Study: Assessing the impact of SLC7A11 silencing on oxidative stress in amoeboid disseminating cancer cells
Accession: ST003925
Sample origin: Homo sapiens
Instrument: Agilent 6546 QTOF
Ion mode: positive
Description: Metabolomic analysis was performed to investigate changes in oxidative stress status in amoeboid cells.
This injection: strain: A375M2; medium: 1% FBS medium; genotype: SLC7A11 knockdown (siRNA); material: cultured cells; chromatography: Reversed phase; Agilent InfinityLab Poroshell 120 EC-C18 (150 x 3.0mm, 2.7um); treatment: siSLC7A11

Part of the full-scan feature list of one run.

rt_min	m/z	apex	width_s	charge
8.29	710.224	5.3e3	7	-
8.29	433.720	4.5e3	7	-
8.31	181.060	2.0e4	13	1
8.31	472.088	1.6e4	18	-
8.31	1255.136	8.7e3	6	-
8.31	313.101	8.6e3	16	-
8.31	709.940	8.6e3	8	-
8.31	185.037	8.4e3	16	-
8.31	187.053	7.0e3	11	-
8.31	364.116	6.6e3	5	-
8.31	312.049	6.1e3	17	-
8.31	342.041	5.7e3	18	-
8.31	139.032	5.3e3	15	-
8.31	993.109	5.2e3	7	-
8.31	1496.351	5.0e3	7	-
8.31	824.011	4.6e3	18	-
8.33	197.988	1.6e4	19	-
8.33	153.065	1.4e4	16	-
8.33	369.211	1.2e4	7	1
8.33	107.060	1.2e4	16	-
8.33	709.650	1.2e4	6	-
8.33	438.092	9.8e3	18	1
8.33	709.796	9.2e3	8	-
8.33	326.076	9.2e3	18	-
8.33	827.760	8.0e3	7	3
8.33	1081.177	7.5e3	11	1
8.33	116.070	5.1e3	8	-
8.33	1239.170	4.9e3	16	-
8.33	372.123	4.8e3	12	-
8.34	649.045	9.6e3	19	-
8.34	684.992	8.9e3	9	1
8.34	141.101	8.7e3	5	-
8.34	343.000	6.3e3	9	-
8.34	633.078	5.0e3	17	-
8.34	1085.211	4.9e3	6	-
8.36	477.100	1.7e4	10	1
8.36	653.061	1.4e4	9	1
8.36	669.025	1.4e4	9	1
8.36	844.987	1.1e4	8	-
8.36	860.955	1.0e4	7	-
